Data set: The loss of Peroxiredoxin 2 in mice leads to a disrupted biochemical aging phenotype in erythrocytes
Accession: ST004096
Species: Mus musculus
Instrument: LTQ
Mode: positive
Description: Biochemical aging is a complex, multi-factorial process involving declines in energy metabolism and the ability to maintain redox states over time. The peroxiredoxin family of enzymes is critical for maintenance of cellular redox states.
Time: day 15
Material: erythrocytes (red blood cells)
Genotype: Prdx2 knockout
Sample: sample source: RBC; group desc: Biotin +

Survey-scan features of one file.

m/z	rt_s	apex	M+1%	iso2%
361.4	332	1.1e5	-	-
790.3	332	8.4e4	-	-
680.0	332	3.8e5	-	-
681.9	332	2.5e5	35	-
522.3	332	2.4e5	26	16
332.1	332	1.8e5	27	15
344.2	332	7.7e4	-	-
530.2	333	1.0e6	29	6
480.1	333	6.9e5	27	8
544.3	333	3.5e5	28	22
768.5	333	3.5e5	47	14
681.1	333	2.8e5	52	-
663.3	333	2.7e5	50	-
552.3	333	2.2e5	30	-
834.5	333	1.9e5	68	23
502.2	333	1.7e5	-	-
648.4	333	1.3e5	36	-
391.1	333	1.2e5	-	-
685.4	333	1.2e5	56	-
846.6	333	1.1e5	55	-
832.4	333	8.4e4	62	-
687.6	333	8.2e4	59	-
766.5	333	8.0e4	41	-
756.5	333	2.0e6	46	13
518.3	333	8.8e5	26	-
469.4	333	1.5e5	-	-
685.6	333	1.3e5	49	-
824.3	333	1.3e5	39	25
417.3	333	1.1e5	-	-
856.6	333	8.4e4	64	-
243.3	333	8.2e4	-	-
810.4	333	7.4e4	-	-
496.3	333	7.2e5	28	8
464.1	333	3.1e5	37	21
356.2	333	2.0e5	27	-
340.2	333	2.0e5	-	-
341.2	333	8.7e4	-	-
380.3	333	8.7e4	-	-
336.2	334	1.1e5	-	-
665.5	334	8.2e4	30	-
292.2	334	7.7e4	-	-
442.2	334	1.6e6	31	6
447.3	334	2.2e5	24	-
441.5	334	1.8e5	-	-
484.0	334	7.2e4	40	-
346.2	335	8.7e4	-	-
270.3	335	7.7e4	-	-
734.4	336	2.1e6	43	10
806.4	337	2.2e5	57	27
725.5	337	1.2e5	48	-
703.4	337	4.7e5	45	12
724.1	337	7.3e4	-	-
723.5	338	1.0e5	-	-
456.2	338	1.0e7	26	4
461.4	338	8.7e5	30	6
439.2	338	3.1e5	27	-
897.8	338	1.4e5	84	-
497.9	339	2.2e5	35	9
892.4	339	7.7e4	29	-
764.3	339	7.7e4	-	-
752.5	339	1.6e5	30	-
681.4	340	2.3e5	-	-
330.0	340	1.5e5	27	21
329.4	340	8.0e4	-	-
681.8	341	3.5e5	38	-
419.1	341	1.7e5	36	16
367.3	341	1.2e5	-	-
706.0	341	1.0e5	53	12
888.3	341	7.2e4	63	-
682.1	341	2.6e5	52	18
687.6	341	1.7e5	58	-
781.9	342	3.4e5	-	-
754.5	342	1.1e5	-	-
755.7	342	9.7e4	-	-
832.4	342	7.3e4	-	-
732.4	342	7.5e4	73	-
470.2	343	1.3e6	31	5
475.4	343	2.8e5	32	11
411.3	343	8.7e4	-	-
782.5	343	1.8e6	44	12
760.5	343	1.3e6	45	13
794.4	343	1.3e5	69	-
790.3	343	3.7e5	48	23
794.3	343	1.5e5	59	28
546.4	344	1.0e5	-	-
524.4	344	8.6e4	-	-
548.1	345	5.5e5	31	8
399.0	345	8.6e4	37	-
804.5	345	2.2e5	-	-
839.7	346	1.4e5	43	24
440.0	346	2.8e5	36	-
805.5	346	1.2e5	-	-
839.3	346	7.2e4	-	-
370.1	347	1.2e5	-	-
718.3	347	9.3e4	-	-
489.4	348	1.8e5	28	-
484.2	348	1.4e6	29	7
740.3	349	3.3e5	42	11
102.2	350	2.4e5	-	-
181.0	350	7.9e4	-	-
